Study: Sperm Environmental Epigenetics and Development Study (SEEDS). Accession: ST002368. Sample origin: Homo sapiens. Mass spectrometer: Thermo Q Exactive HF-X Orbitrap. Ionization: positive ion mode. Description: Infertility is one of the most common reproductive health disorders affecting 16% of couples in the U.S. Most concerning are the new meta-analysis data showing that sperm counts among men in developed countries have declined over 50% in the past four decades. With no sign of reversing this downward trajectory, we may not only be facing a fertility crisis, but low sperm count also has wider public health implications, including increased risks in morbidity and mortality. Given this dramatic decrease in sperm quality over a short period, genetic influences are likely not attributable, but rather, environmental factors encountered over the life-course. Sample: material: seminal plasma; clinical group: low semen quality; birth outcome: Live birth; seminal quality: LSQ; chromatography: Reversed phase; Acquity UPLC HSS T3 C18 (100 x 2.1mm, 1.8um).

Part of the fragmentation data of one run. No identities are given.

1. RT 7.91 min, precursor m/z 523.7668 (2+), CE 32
Major at m/z 86.0964 / 110.0718 / 159.0918 / 188.1027 / 831.4337.
Moderate at m/z 74.0597 / 84.0443 / 84.0808 / 87.0548 / 88.0391 / 101.0712 / 102.0549 / 112.0870 / 115.0859 / 118.0860 / 120.0808 / 129.0653 / 129.1024 / 130.0662 / 136.0757 / 143.0812 / 171.0763 / 216.0981 / 287.1392 / 304.1650 / 492.2350 / 506.2408 / 514.7554 / 515.2570 / 702.3861 / 743.3754 / 832.4153.
Minor at m/z 195.0828 / 201.1204 / 251.1123 / 451.2281.

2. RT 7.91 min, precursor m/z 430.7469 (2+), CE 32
Major at m/z 430.7485.
Moderate at m/z 84.0805 / 110.0716 / 120.0816 / 129.1022 / 302.7634 / 444.2846.
Minor at m/z 71.9239 / 77.6323 / 84.0452 / 129.6437 / 139.9202 / 152.6593 / 376.4135 / 544.2245.

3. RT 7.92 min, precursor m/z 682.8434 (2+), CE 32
Major at m/z 110.0717.
Moderate at m/z 101.0710 / 120.0810 / 129.1021 / 136.0752.
Minor at m/z 102.0549 / 111.0744 / 127.0866 / 130.0496 / 147.0765 / 155.0836 / 167.0922 / 177.0615 / 185.1664 / 195.0867 / 201.1230 / 216.0995 / 244.0922 / 245.0782 / 248.1128 / 249.1001 / 258.1070 / 302.8083 / 355.1274 / 356.1151 / 374.4157 / 384.2134 / 517.2525 / 545.2685 / 640.9756 / 661.3594 / 664.3233 / 673.8288 / 678.8341 / 682.8427 / 785.3984.

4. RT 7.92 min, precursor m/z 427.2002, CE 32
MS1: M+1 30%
Major at m/z 70.0647 / 110.0718 / 142.1077 / 365.1594 / 409.1877.

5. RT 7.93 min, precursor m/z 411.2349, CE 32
Major at m/z 411.2361.
Minor at m/z 70.0653 / 72.0815 / 81.0698 / 84.0806 / 86.0977 / 110.0718 / 117.9412 / 128.0712 / 379.1389 / 393.2253 / 397.1454.

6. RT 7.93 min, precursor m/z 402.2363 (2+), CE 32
Major at m/z 84.0809 / 402.2371.
Moderate at m/z 129.1025 / 444.2870.
Minor at m/z 84.0448 / 85.0842 / 110.0715 / 130.0872 / 130.1071 / 139.0852 / 147.1129 / 167.0918 / 195.0859 / 240.1349 / 288.1128 / 297.1571 / 299.2000 / 317.2106 / 332.1942 / 375.7131 / 384.7169 / 385.2132 / 393.2314 / 393.7288 / 426.2766 / 427.2784 / 445.2935 / 469.2558 / 501.3139 / 511.2911 / 528.3307 / 529.3040 / 639.3587 / 640.3318 / 657.3563 / 675.3675.

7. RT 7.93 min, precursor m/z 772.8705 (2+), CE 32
Major at m/z 110.0715 / 120.0809 / 129.1024.
Moderate at m/z 136.0757 / 195.0869 / 245.0768.
Minor at m/z 111.0755 / 119.0817 / 121.0844 / 127.0868 / 130.1056 / 155.0845 / 167.0925 / 176.1098 / 181.0615 / 185.0910 / 185.1638 / 201.1228 / 212.0957 / 215.1394 / 217.0820 / 226.1164 / 226.1550 / 227.0642 / 229.1185 / 230.1120 / 243.1395 / 244.0898 / 249.0943 / 266.1232 / 358.1577 / 384.2147 / 384.7148 / 398.2067 / 767.6478 / 980.4453.

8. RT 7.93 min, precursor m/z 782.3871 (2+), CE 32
Major at m/z 110.0715 / 782.3766.
Moderate at m/z 120.0809 / 129.1024 / 136.0757 / 195.0875.
Minor at m/z 111.0748 / 121.0849 / 122.0717 / 127.0866 / 150.0666 / 155.0820 / 167.0924 / 226.1181 / 226.1628 / 229.1203 / 249.1010 / 310.6792 / 384.2144 / 384.7159 / 398.2039 / 517.2491 / 648.3378 / 749.8684 / 766.8610 / 767.1110 / 767.3751 / 771.3856 / 771.6239 / 771.8729 / 772.6286 / 777.1187 / 777.4052 / 778.1245 / 778.3839 / 999.4752.

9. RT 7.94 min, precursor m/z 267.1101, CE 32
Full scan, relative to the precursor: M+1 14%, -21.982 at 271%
Major at m/z 267.1135.
Minor at m/z 62.0700 / 193.0858 / 249.1012.

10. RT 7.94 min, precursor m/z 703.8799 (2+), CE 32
Major at m/z 136.0759 / 235.1442 / 263.1391.
Moderate at m/z 129.1024 / 242.1502 / 332.1937 / 903.4800 / 1144.6287.
Minor at m/z 101.0708 / 102.0554 / 110.0716 / 131.1181 / 137.0794 / 147.1130 / 203.1039 / 225.1236 / 226.1193 / 231.0970 / 236.1478 / 259.0919 / 261.1560 / 264.1412 / 360.1389 / 376.2210 / 431.2657 / 473.2273 / 563.8127 / 572.8169 / 573.3153 / 673.3932 / 703.8849 / 802.4314 / 904.4858 / 1031.5399 / 1032.5317 / 1145.6057.

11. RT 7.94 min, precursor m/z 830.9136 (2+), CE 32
Major at m/z 830.9028.
Moderate at m/z 120.0809 / 129.1023 / 319.1403 / 460.2806 / 462.2977 / 740.8766.
Minor at m/z 136.0756 / 156.0773 / 231.1085 / 235.1188 / 241.0795 / 249.0994 / 301.1302 / 380.1561 / 415.2003 / 636.3121 / 694.8448 / 702.3803 / 726.3773 / 726.8873 / 732.3528 / 739.8639 / 740.3804 / 741.3670 / 749.8889 / 813.3956 / 815.4203 / 817.4047 / 821.4044 / 821.9009 / 822.3941 / 822.9160 / 843.4261 / 845.4387 / 979.4907.

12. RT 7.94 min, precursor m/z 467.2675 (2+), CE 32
Major at m/z 74.0602 / 118.0866 / 159.0929 / 203.1029 / 702.3951.
Moderate at m/z 70.0653 / 72.0810 / 84.0446 / 86.0963 / 102.0556 / 112.0870 / 130.0659 / 132.0805 / 140.0699 / 168.0652 / 185.0927 / 231.0970 / 269.1227 / 287.1384 / 394.2060 / 408.2053 / 516.2406 / 629.3286 / 703.4016 / 815.3923 / 831.4258.
Minor at m/z 101.0703 / 115.0867 / 213.0870 / 241.0847 / 251.1152 / 286.1513 / 304.1667 / 394.7118 / 557.3212 / 585.3057.
